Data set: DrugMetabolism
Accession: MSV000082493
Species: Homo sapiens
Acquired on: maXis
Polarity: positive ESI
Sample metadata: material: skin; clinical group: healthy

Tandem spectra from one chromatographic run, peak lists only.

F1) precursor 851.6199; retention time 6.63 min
175.129 100
117.084 99
233.172 80
291.217 67
101.090 44
262.199 39
157.122 36
204.153 35
108.080 35
320.235 32
99.076 32
137.103 29
115.071 26
283.267 24
425.312 18
349.261 18
407.298 17
849.592 17
87.040 16
416.307 16
358.261 15
715.514 15
292.231 14
349.754 14
599.437 14
159.137 14
657.483 13
321.241 12
541.412 12
224.166 12
445.326 12
465.344 12
215.161 11
378.783 11
81.063 11
342.207 11

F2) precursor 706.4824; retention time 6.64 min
365.135 100
706.482 91
117.086 31
175.128 22
108.081 22
366.136 19
233.169 17
137.104 12
166.126 10
99.075 10
87.038 9
157.114 9
115.070 9
467.309 9
291.214 8
186.122 8
525.857 7
232.109 7
704.496 7
291.154 7
704.822 7
438.293 6
118.089 6
101.090 6
234.176 6
267.175 6
679.452 6
204.153 5
389.274 5
483.354 5
349.263 5
328.176 5
438.800 5
532.832 5
574.395 5
244.165 5

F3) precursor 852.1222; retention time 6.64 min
233.174 100
117.086 86
175.130 67
291.215 44
262.192 42
166.124 35
99.074 32
137.102 29
157.118 29
115.070 24
195.145 23
349.256 21
108.081 20
87.037 18
291.719 17
204.149 16
101.092 16
224.170 15
159.135 13
407.300 13
483.356 13
425.310 12
135.094 10
541.395 10
320.229 9
465.341 9
133.084 8
378.276 8
283.259 8
215.161 7
292.220 7
378.776 7
581.426 7
231.164 7
271.198 6
599.436 6

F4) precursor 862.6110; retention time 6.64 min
244.165 100
175.129 88
859.079 81
215.143 80
858.574 78
273.186 77
186.121 74
302.205 72
447.287 70
505.348 66
233.175 63
157.117 49
117.087 48
272.176 48
503.316 48
679.459 47
115.071 45
858.674 43
859.586 41
185.114 41
291.216 41
101.088 36
737.496 36
621.425 32
563.380 32
214.133 31
795.540 30
389.253 30
87.037 29
677.436 28
561.355 27
360.251 27
619.404 27
622.410 27
99.076 25
429.277 25

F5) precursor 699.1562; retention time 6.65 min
438.283 100
505.335 76
380.246 67
447.293 63
467.306 61
563.377 59
186.120 54
233.172 53
175.129 52
117.086 52
99.073 49
267.176 49
467.813 43
583.894 43
108.081 42
305.872 42
409.267 39
496.828 39
696.460 36
247.830 34
389.251 33
554.375 32
409.763 31
612.414 30
466.798 28
438.790 28
679.461 27
495.321 27
525.350 26
621.426 26
248.160 26
235.157 26
351.228 26
157.103 25
379.241 25
387.229 25

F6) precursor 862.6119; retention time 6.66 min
859.082 100
117.085 94
273.184 88
447.292 69
858.579 69
186.121 67
244.164 65
505.333 63
563.373 53
859.590 52
621.427 47
175.130 46
302.209 46
737.505 46
233.172 43
679.466 42
215.142 39
389.260 35
99.074 34
115.069 32
157.101 32
795.555 30
853.574 29
619.406 29
738.504 27
101.090 26
157.117 25
680.462 25
159.134 25
860.091 24
445.274 24
360.250 24
331.220 24
185.114 23
858.677 23
564.376 21

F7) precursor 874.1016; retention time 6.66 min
874.103 100
872.596 24
871.130 6
870.676 5
871.620 4
679.465 4
563.374 3
215.148 3
871.578 3
871.677 3
872.118 2
389.253 2
447.298 2
115.068 2
622.427 2
863.407 2
117.083 2
870.617 2
325.231 2
795.552 2
853.577 2
737.520 2
871.992 2
244.166 1
505.350 1
309.277 1
360.248 1
869.681 1
175.130 1
737.462 1
216.144 1
467.344 1
842.003 1
157.121 1
137.102 1
505.319 1

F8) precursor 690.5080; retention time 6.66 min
117.086 100
108.080 87
137.103 75
175.130 73
233.172 68
186.121 50
215.146 49
166.124 49
115.070 42
195.145 42
157.120 38
224.167 32
505.343 31
195.801 30
291.214 28
563.374 28
244.166 28
447.295 27
99.074 27
87.038 26
389.249 26
101.091 25
235.158 24
204.150 21
273.187 21
302.207 20
621.423 20
234.830 17
157.099 16
81.025 16
253.843 16
679.461 16
173.111 14
177.117 14
259.849 13
302.712 13

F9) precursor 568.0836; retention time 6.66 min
108.081 100
117.087 98
175.130 71
485.382 60
137.102 32
233.171 32
166.123 25
486.382 24
157.119 23
224.169 22
115.070 21
565.484 18
87.038 15
262.192 15
195.145 14
101.089 13
291.211 12
97.059 12
310.335 12
368.263 11
99.077 11
299.310 10
566.486 10
167.131 9
177.143 9
173.096 9
176.132 9
149.052 9
253.101 8
282.272 8
112.123 8
205.152 8
410.326 8
118.090 8
251.184 8
123.084 8

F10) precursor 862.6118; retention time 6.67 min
859.079 100
244.164 97
273.186 93
186.122 77
302.207 75
215.143 67
621.416 64
175.129 62
117.085 61
233.174 59
331.226 58
447.299 50
859.585 50
858.581 48
563.376 48
679.460 46
99.075 45
505.339 43
389.257 42
795.543 35
157.120 34
737.500 34
206.139 34
101.090 31
157.100 31
360.245 30
115.071 27
738.505 27
272.176 26
853.589 24
243.159 23
235.160 20
302.707 20
159.132 19
291.216 19
274.188 19

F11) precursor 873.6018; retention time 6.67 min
873.601 100
871.627 7
871.126 6
117.086 3
737.496 2
563.372 2
505.334 2
679.469 2
233.171 2
389.260 2
99.074 2
206.138 2
870.646 2
739.517 2
331.234 2
101.090 1
621.422 1
121.098 1
869.618 1
869.673 1
505.359 1
235.156 1
870.148 1
447.296 1
390.254 1
870.583 1
224.163 1
244.166 1
796.545 1
166.129 1
115.075 1
622.426 1
732.169 1
853.586 1
533.413 1
735.486 1

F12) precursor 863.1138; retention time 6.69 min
244.164 100
215.144 87
186.121 83
273.186 81
175.130 71
117.086 69
859.077 63
233.172 55
331.228 52
737.499 49
795.548 45
99.075 45
859.579 44
157.118 43
302.205 42
206.136 42
621.422 41
505.336 41
679.456 38
447.294 38
115.071 38
563.377 37
853.584 37
389.259 36
101.091 31
360.249 28
185.112 26
157.103 24
235.157 23
503.321 22
418.291 20
87.038 19
264.183 19
331.729 18
389.771 17
313.200 17

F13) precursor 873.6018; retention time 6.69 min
873.601 100
871.625 9
871.124 8
621.422 2
679.473 2
447.295 2
117.087 2
795.540 2
505.333 2
186.123 1
157.095 1
561.364 1
622.426 1
215.147 1
244.162 1
863.110 1
870.602 1
564.382 1
853.573 1
291.213 1
157.119 1
331.220 1
175.134 1
870.116 1
233.175 1
870.704 1
115.071 1
206.142 1
389.250 1
679.512 1
234.176 1
419.297 1
223.136 1
331.732 1
737.486 1
677.438 1

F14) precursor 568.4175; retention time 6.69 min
108.080 100
117.086 95
175.131 64
137.101 52
157.118 31
233.171 28
485.387 27
166.125 26
115.071 25
87.035 22
99.074 20
309.223 15
486.382 15
204.149 11
425.314 11
349.260 10
118.091 8
411.366 8
100.080 8
407.298 7
195.145 7
175.069 7
367.271 7
565.567 6
291.209 6
159.135 6
399.365 6
395.369 5
566.476 5
312.253 5
565.464 5
320.243 5
167.148 5
193.148 5
176.131 5
207.129 5

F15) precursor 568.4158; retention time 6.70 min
108.081 100
117.086 94
175.129 74
137.102 45
233.172 41
99.075 33
411.358 23
166.125 22
115.071 21
485.379 20
291.215 17
157.122 15
87.039 15
204.151 11
367.267 11
486.385 10
425.311 9
176.134 8
195.143 8
101.092 8
79.059 7
262.194 6
138.106 6
310.314 6
173.117 5
407.301 5
100.080 5
234.182 5
177.136 4
146.105 4
231.156 4
299.304 4
412.370 4
565.567 4
541.394 4
101.052 4

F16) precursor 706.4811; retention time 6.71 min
706.481 100
365.136 44
117.085 37
175.130 26
233.171 22
108.082 18
366.144 11
137.103 10
291.213 8
99.073 7
87.037 7
195.146 7
704.492 6
101.093 6
204.151 6
496.330 5
247.827 4
283.259 4
309.227 4
679.472 4
357.205 4
215.142 4
447.296 4
159.134 4
525.348 4
158.125 4
231.160 4
267.180 4
232.116 4
115.072 4
438.283 4
284.255 4
349.255 3
331.227 3
704.849 3
193.770 3

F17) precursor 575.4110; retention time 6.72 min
108.081 100
412.366 83
215.147 53
175.129 53
117.086 50
233.172 42
137.101 39
115.070 27
186.120 25
166.125 23
505.335 23
411.360 21
389.250 21
157.119 20
195.803 20
338.109 19
447.291 19
291.216 19
99.073 18
224.166 16
413.371 16
261.108 15
575.408 15
365.130 14
195.144 14
273.187 14
337.104 14
244.159 13
87.034 13
563.373 12
390.263 12
503.321 11
81.022 11
309.225 11
331.219 10
157.096 10

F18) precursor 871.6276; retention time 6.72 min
871.626 100
795.545 56
737.508 54
563.380 49
621.420 46
679.460 40
186.120 38
853.589 37
157.118 29
447.294 28
418.284 24
99.073 24
331.226 22
505.330 22
81.026 20
273.187 20
864.103 20
487.320 20
738.511 20
117.083 20
680.454 19
389.243 17
868.657 16
311.211 15
175.138 15
264.187 15
270.705 14
503.322 14
387.236 14
177.115 13
844.191 13

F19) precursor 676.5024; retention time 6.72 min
365.135 100
337.104 49
117.085 25
366.134 17
175.130 9
173.150 8
233.172 8
115.105 7
108.078 7
157.118 5
118.089 4
661.516 4
291.220 3
407.307 3
234.181 3
87.038 3
115.069 3
159.132 2
503.393 2
101.090 2
233.197 2
338.111 2
316.205 2
639.558 2
251.169 2
349.172 2
575.521 2

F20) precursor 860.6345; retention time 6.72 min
273.186 100
244.163 98
186.121 79
215.143 73
302.205 72
175.129 69
117.086 69
505.332 65
447.292 64
621.419 56
679.459 51
737.503 50
233.173 49
795.546 48
858.577 48
859.077 45
563.377 43
157.117 35
389.252 35
853.583 33
331.224 33
360.247 30
115.070 28
157.101 27
101.092 25
680.467 25
622.423 23
99.075 23
81.025 22
206.138 20
331.729 19
561.360 16
735.491 16
291.215 16
857.669 15
360.749 15

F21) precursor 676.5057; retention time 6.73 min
365.135 100
337.103 38
117.086 31
175.130 28
115.107 25
233.174 21
366.135 17
173.150 16
291.216 12
101.089 8
338.105 4
174.148 4
108.079 4
231.195 4
159.137 4
115.070 3
116.110 3
173.114 3
137.099 3
157.119 3
349.257 3
166.122 3
99.073 2
408.302 2
118.092 2
234.171 2
195.146 2
307.263 2
350.263 2
599.420 2
195.801 2

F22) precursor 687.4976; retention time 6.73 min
117.086 100
175.130 81
233.174 56
108.081 46
137.102 34
166.124 33
99.074 26
115.071 24
87.037 20
195.145 20
291.215 19
157.120 16
101.090 15
204.153 13
425.309 9
173.151 8
224.168 7
349.258 7
367.267 7
234.173 6
215.150 6
483.351 6
505.336 6
159.133 6
243.174 5
262.196 5
309.226 5
407.299 5
158.121 5
541.389 5
231.158 5
118.089 4
273.191 4
176.134 4
186.122 4
657.483 4

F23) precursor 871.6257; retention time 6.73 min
871.633 100
563.379 56
389.251 42
795.540 42
621.426 42
447.292 40
186.122 38
175.129 38
505.337 35
679.462 35
273.186 34
853.584 31
215.142 28
233.175 24
737.503 24
868.650 24
215.160 23
99.076 23
862.628 22
244.162 21
680.475 20
429.296 19
206.137 19
117.084 17
159.132 15
331.224 15
157.101 15
564.375 14
251.185 13
176.133 12
534.378 12
448.302 12
623.434 12

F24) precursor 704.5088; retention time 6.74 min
365.136 100
233.174 64
117.086 49
175.130 41
115.071 32
283.259 28
232.112 19
291.216 19
193.771 19
157.118 18
166.125 17
366.140 16
273.188 15
155.073 14
409.269 13
87.038 13
679.451 13
176.136 12
115.103 11
108.081 11
99.076 10
290.150 10
331.229 10
505.333 10
261.139 10
563.384 9
699.160 9
233.138 9
204.152 9
445.270 9
496.335 8
348.195 8
251.813 8
467.815 8
357.703 8
207.136 8

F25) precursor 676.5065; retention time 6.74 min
365.135 100
117.085 49
115.106 48
175.129 43
337.101 41
173.150 38
366.140 20
233.172 20
291.216 14
115.070 10
231.194 8
349.253 8
338.106 7
99.075 7
108.081 7
118.086 7
174.156 6
176.135 5
116.110 5
101.091 5
407.293 5
137.106 4
365.078 4
367.140 3
232.185 2
261.203 2
87.036 2
234.177 2
425.304 2
367.253 2
195.145 2
173.112 2
395.368 2
133.085 2
599.446 2
659.515 2

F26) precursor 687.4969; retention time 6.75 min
117.086 100
175.130 86
108.080 58
233.173 55
137.102 47
99.075 26
115.070 25
291.215 21
166.125 20
87.037 19
157.120 15
195.148 15
204.152 12
101.091 12
173.152 10
176.134 9
214.152 9
367.267 9
224.168 9
115.107 8
215.149 8
118.090 8
483.351 7
425.308 7
349.257 7
159.136 7
186.121 6
234.174 6
81.024 6
244.162 5
243.177 5
231.158 5
251.186 5
407.300 5
273.185 4
309.226 4

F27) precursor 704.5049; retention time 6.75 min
365.135 100
117.087 42
175.130 31
233.173 27
137.103 21
108.080 18
283.257 17
115.072 14
101.090 12
366.135 11
157.119 11
467.300 11
261.129 11
159.132 10
704.496 10
291.215 10
166.126 9
267.174 9
291.155 9
173.150 8
253.191 8
505.317 8
284.262 7
273.191 7
244.163 7
383.924 7
496.828 7
447.289 7
444.269 7
175.066 7
176.133 7
496.325 7
702.989 7
655.365 7
233.109 6
213.119 6

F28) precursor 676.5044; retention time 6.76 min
365.135 100
337.103 54
117.086 49
173.150 44
175.131 27
115.107 25
233.171 24
366.140 11
291.212 9
108.080 9
176.130 8
115.071 8
99.074 8
101.091 6
174.158 5
234.179 5
231.193 4
174.141 4
349.266 3
338.101 3
118.090 3
466.343 3
116.109 3
281.242 3
195.139 2
350.259 2
145.119 2
166.122 2
657.477 2

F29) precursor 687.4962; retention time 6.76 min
117.086 100
175.130 78
108.081 55
233.174 44
137.103 39
115.071 31
166.124 28
99.075 26
87.038 18
195.146 17
291.217 16
101.090 16
157.119 16
349.256 10
176.133 10
204.151 10
185.132 9
115.106 8
118.090 8
214.153 8
425.309 8
224.167 8
173.150 7
234.176 7
243.174 7
447.295 7
186.123 7
367.270 6
483.350 6
173.114 6
541.395 6
159.133 6
621.419 5
505.335 5
215.148 5
81.024 5

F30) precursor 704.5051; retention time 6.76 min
365.135 100
117.086 65
175.130 59
137.102 38
283.265 34
233.176 32
108.083 31
99.075 24
101.093 21
87.038 18
366.141 18
166.124 17
349.260 17
213.117 17
115.068 16
291.214 15
193.769 15
157.123 14
262.195 14
194.106 13
302.205 12
701.492 12
157.099 11
467.311 11
261.131 10
357.202 10
525.357 10
309.227 10
115.108 10
525.847 10
383.929 9
203.093 9
234.177 9
367.146 9
389.257 8
174.068 8

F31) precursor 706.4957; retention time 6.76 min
365.134 100
117.086 80
175.130 64
233.175 51
283.263 29
115.069 29
99.074 25
166.126 24
366.139 24
291.213 23
137.102 23
108.081 21
157.122 19
87.035 13
173.151 13
195.144 12
101.090 11
118.089 11
447.294 11
186.117 11
224.166 10
704.836 10
251.186 10
704.491 10
525.351 9
233.132 8
313.194 8
409.264 8
554.389 8
203.093 7
561.362 7
262.189 7
251.814 7
232.117 7
438.289 7
358.200 7

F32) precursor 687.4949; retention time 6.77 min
117.086 100
175.130 74
108.081 56
233.174 50
137.103 39
166.124 29
115.070 25
99.075 24
291.216 20
157.119 17
101.091 16
195.146 16
87.037 14
173.151 12
214.152 12
204.152 8
115.107 8
118.089 8
215.149 7
185.131 7
262.195 7
349.260 7
309.227 7
541.395 6
367.269 6
176.133 6
159.135 6
425.310 6
195.802 6
483.355 6
234.177 6
186.122 5
81.024 5
224.167 5
272.190 4
173.113 4

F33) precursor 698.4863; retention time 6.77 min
698.485 100
438.286 17
409.266 16
247.826 16
267.177 14
467.310 12
117.087 12
244.164 12
186.121 12
496.328 12
696.008 11
447.290 10
157.117 9
525.851 9
438.786 9
467.806 9
233.172 8
679.454 8
525.355 8
99.074 8
563.381 7
115.071 7
621.418 7
305.867 7
554.373 7
175.133 7
380.247 7
554.871 6
389.251 6
273.181 6
505.336 6
286.861 6
228.812 5
101.090 5
496.822 5
248.163 5

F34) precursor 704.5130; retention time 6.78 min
365.137 100
117.085 76
175.129 65
233.174 46
87.039 24
115.070 23
137.101 23
291.213 20
166.124 20
283.263 19
232.106 18
699.489 16
193.768 15
262.130 15
366.141 15
195.148 13
157.117 13
81.024 12
261.133 12
407.298 10
447.282 10
204.154 10
232.180 10
101.093 10
99.071 10
173.150 9
291.153 9
234.180 8
473.282 8
497.336 8
679.453 8
213.120 8
224.170 8
286.863 8
159.137 7
362.261 7

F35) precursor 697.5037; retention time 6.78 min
186.122 100
467.307 71
409.269 70
175.129 69
267.178 60
438.285 60
496.330 55
380.247 46
117.085 43
447.289 43
81.024 42
351.223 38
525.351 36
525.855 34
215.148 32
389.251 32
563.380 30
313.202 30
247.831 30
467.812 30
302.206 29
331.225 28
99.073 28
233.175 27
466.296 26
621.425 25
496.829 24
505.330 24
206.136 23
248.159 23
157.120 23
166.124 22
306.203 22
273.195 21
554.368 21
101.092 21

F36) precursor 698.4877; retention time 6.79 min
698.485 100
409.269 18
117.085 18
438.287 17
496.329 16
467.310 13
447.293 13
186.122 13
305.872 13
248.163 11
233.173 11
247.827 11
215.143 10
467.809 10
99.074 9
267.175 9
157.118 8
409.768 8
525.850 8
325.220 8
87.037 7
696.008 7
273.186 7
617.453 7
206.137 7
389.249 6
438.794 6
380.246 6
505.333 6
244.164 6
137.102 6
583.392 6
563.379 5
621.416 5
228.814 5
696.509 5

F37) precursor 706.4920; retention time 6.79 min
706.484 100
365.136 49
117.087 39
175.131 32
233.173 25
137.102 17
195.146 15
283.264 11
366.141 11
108.081 10
115.071 9
118.089 9
204.152 8
166.124 8
173.152 7
291.216 7
704.497 6
704.836 6
186.122 6
174.069 5
157.119 5
99.075 5
679.465 5
232.108 5
380.252 5
389.247 5
349.254 4
425.319 4
496.836 4
249.057 4
563.371 4
670.451 4
101.092 4
233.132 4
525.355 4
290.153 4

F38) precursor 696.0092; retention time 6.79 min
117.086 100
380.249 76
186.122 76
447.291 75
467.310 73
81.024 72
438.287 72
505.339 68
215.149 63
409.263 62
496.331 62
175.131 61
233.174 61
389.248 61
157.117 46
137.101 44
525.347 44
247.829 43
99.074 41
621.419 40
244.162 38
679.463 37
267.176 34
166.122 34
448.294 33
115.070 33
273.188 30
291.218 30
617.452 30
563.374 29
409.769 28
325.214 28
506.340 27
496.841 27
503.324 27
342.218 26

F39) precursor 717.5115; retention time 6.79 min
714.557 100
713.556 64
175.129 39
117.086 37
186.120 31
115.106 29
185.127 27
679.471 22
505.323 22
409.263 22
231.193 19
715.549 19
302.203 15
663.450 14
290.146 14
99.076 14
173.151 14
437.284 13
231.145 13
411.368 12
174.160 12
283.258 12
247.832 12
466.297 12
273.182 11
447.292 11
583.929 11
621.437 11
244.162 11
306.211 11
551.311 11
467.318 11
503.341 11
190.054 11
291.224 11
467.832 10

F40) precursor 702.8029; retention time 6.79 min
698.990 100
699.493 78
175.130 37
117.086 30
365.137 23
699.988 22
525.351 21
108.081 21
233.173 21
283.264 20
115.070 19
380.245 19
467.311 18
447.293 18
157.119 18
438.289 16
467.811 16
267.176 15
137.102 15
186.121 14
87.038 13
700.493 13
99.075 13
166.126 13
389.255 12
101.090 12
204.152 12
291.216 11
409.268 11
215.139 10
247.827 10
438.790 10
526.358 9
621.421 9
305.871 9
273.192 9
